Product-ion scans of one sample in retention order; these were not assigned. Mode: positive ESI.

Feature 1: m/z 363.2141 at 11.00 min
peak_mz      I
=========================
121.125      127
223.186      66
225.215      61
241.222      96
249.219      86
251.204      85
267.273      294
269.259      141
279.257      70
281.289      155
285.264      56
291.258      173
297.291      213
299.283      57
309.296      589
315.289      72
327.285      1000
345.330      532

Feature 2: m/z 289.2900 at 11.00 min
peak_mz      I
=========================
88.098       273
89.088       35
106.109      1000
107.121      109

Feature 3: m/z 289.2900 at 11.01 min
peak_mz      I
=========================
88.089       248
89.091       39
106.108      1000
107.086      132
270.326      167
271.319      122

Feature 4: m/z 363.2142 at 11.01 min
peak_mz      I
=========================
121.073      121
147.105      46
223.161      52
241.206      83
249.215      79
251.200      85
267.236      270
269.215      157
279.229      68
281.200      156
285.192      64
291.262      176
297.270      226
299.277      63
309.264      565
315.275      64
327.265      1000
345.267      562

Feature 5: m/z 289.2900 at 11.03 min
peak_mz      I
=========================
88.093       269
89.104       52
106.090      1000
107.112      160
270.338      176
271.335      168

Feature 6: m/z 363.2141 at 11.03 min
peak_mz      I
=========================
121.120      129
147.147      45
209.167      42
223.179      66
241.229      84
249.252      72
251.259      79
267.267      263
279.273      76
281.287      151
285.262      46
291.305      154
297.284      229
299.304      50
309.318      587
315.322      65
327.317      1000
345.312      567

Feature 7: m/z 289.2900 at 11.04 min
peak_mz      I
=========================
88.121       323
106.144      1000
107.147      80

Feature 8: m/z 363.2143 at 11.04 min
peak_mz      I
=========================
121.116      128
147.181      52
223.205      75
225.216      57
249.248      94
251.243      85
263.280      54
267.273      326
269.290      182
279.289      94
281.265      163
291.270      177
297.310      224
299.302      67
309.302      656
315.324      72
327.307      1000
345.348      648

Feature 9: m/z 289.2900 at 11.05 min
peak_mz      I
=========================
88.126       342
89.123       49
102.128      170
106.137      1000
107.121      117

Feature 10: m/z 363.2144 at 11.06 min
peak_mz      I
=========================
121.109      124
223.146      62
241.201      84
249.213      81
251.186      93
263.247      54
267.239      304
269.212      173
279.231      85
281.215      177
285.241      69
291.243      168
297.279      230
299.288      55
309.274      632
315.311      79
327.261      1000
345.293      600

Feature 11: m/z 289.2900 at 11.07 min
peak_mz      I
=========================
88.114       411
106.123      1000
107.126      142

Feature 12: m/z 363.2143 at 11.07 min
peak_mz      I
=========================
121.126      117
223.243      58
239.196      53
241.248      80
249.293      76
251.262      93
267.269      293
269.307      164
279.242      84
281.313      175
285.307      66
291.281      169
297.316      248
299.304      75
309.327      664
315.312      68
327.333      1000
345.339      555

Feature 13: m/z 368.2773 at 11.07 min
peak_mz      I
=========================
109.116      81
119.102      73
121.114      52
123.148      125
133.134      169
135.137      34
137.117      41
144.141      41
147.125      108
151.115      34
157.036      112
161.139      76
165.156      96
189.145      1000
207.144      438
309.224      196
350.241      41
351.236      39

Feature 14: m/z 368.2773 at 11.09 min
peak_mz      I
=========================
119.157      82
133.167      170
144.124      47
147.168      99
151.138      34
157.063      115
161.160      74
163.196      80
165.197      93
189.181      1000
207.195      464
239.282      44
253.268      34
309.371      213
336.357      33
350.318      55
351.324      44

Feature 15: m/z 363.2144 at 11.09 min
peak_mz      I
=========================
121.069      112
223.160      62
241.179      78
249.196      79
251.234      72
263.230      56
267.252      308
269.235      151
279.231      89
281.231      168
285.271      54
291.269      177
297.249      210
299.290      79
309.298      600
315.270      78
327.274      1000
345.265      642

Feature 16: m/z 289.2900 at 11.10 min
peak_mz      I
=========================
89.105       39
106.125      1000
107.106      119
244.310      132

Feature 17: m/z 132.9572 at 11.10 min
peak_mz      I
=========================
89.009       812
91.050       101
101.041      552
105.105      1000

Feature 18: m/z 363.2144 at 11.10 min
peak_mz      I
=========================
121.088      115
223.134      55
225.161      54
241.216      85
249.252      76
251.181      76
267.264      294
269.197      128
279.248      85
281.232      135
285.282      58
291.349      155
297.248      215
299.299      55
309.289      599
315.283      72
327.295      1000
345.248      533

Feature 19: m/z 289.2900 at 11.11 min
peak_mz      I
=========================
88.111       1000
102.130      540
107.114      253

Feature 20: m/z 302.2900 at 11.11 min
peak_mz      I
=========================
103.110      34
104.079      98
131.135      62
132.120      292
158.181      30
173.157      50
183.169      74
201.176      399
202.191      146
207.164      57
228.246      37
246.294      74
285.245      1000

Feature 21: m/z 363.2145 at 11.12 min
peak_mz      I
=========================
121.142      122
223.221      47
225.285      48
241.224      87
249.235      78
251.225      84
267.255      287
269.269      150
279.274      77
281.263      143
285.279      58
291.266      176
297.304      209
299.314      58
309.298      595
315.312      74
327.318      1000
345.305      579

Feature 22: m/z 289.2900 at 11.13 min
peak_mz      I
=========================
89.113       34
106.140      1000
107.136      82

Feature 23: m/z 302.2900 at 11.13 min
peak_mz      I
=========================
103.110      52
104.109      135
131.118      104
132.123      398
150.156      35
158.161      61
173.161      61
176.189      47
183.137      102
201.180      475
202.181      203
207.221      54
225.235      36
228.272      38
246.300      87
285.282      1000

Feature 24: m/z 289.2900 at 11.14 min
peak_mz      I
=========================
107.123      1000
201.198      43

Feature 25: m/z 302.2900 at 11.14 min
peak_mz      I
=========================
103.102      53
104.104      156
131.142      103
132.109      428
150.145      33
158.143      69
165.194      31
173.122      56
176.146      46
183.185      121
201.182      499
202.145      197
207.157      49
228.233      43
246.269      87
284.254      65
285.268      1000

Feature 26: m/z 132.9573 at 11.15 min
peak_mz      I
=========================
87.119       63
88.071       61
88.983       1000
101.022      755
105.080      800

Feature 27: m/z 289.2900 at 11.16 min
peak_mz      I
=========================
88.124       402
106.146      1000
107.139      111
271.339      551

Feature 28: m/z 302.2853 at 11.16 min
peak_mz      I
=========================
103.079      59
104.086      152
131.101      113
132.087      432
150.103      42
158.132      59
173.103      71
176.091      39
183.126      115
201.125      510
202.110      211
207.116      48
225.168      32
228.216      40
246.256      89
284.259      84
285.236      1000

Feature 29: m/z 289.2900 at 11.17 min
peak_mz      I
=========================
88.121       411
102.136      180
106.129      1000
107.132      117

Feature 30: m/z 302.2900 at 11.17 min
peak_mz      I
=========================
103.091      66
104.091      167
131.122      136
132.114      521
150.103      43
158.179      65
165.211      36
173.178      79
176.209      59
183.154      135
201.198      634
202.185      241
207.188      53
225.232      36
228.247      50
246.282      113
284.298      80
285.269      1000

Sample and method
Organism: Homo sapiens
MS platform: LTQ Orbitrap Velos (Thermo Scientific)
Sample: material: maternal plasma
Title: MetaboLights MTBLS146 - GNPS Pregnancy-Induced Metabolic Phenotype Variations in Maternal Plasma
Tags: Homo sapiens
Repository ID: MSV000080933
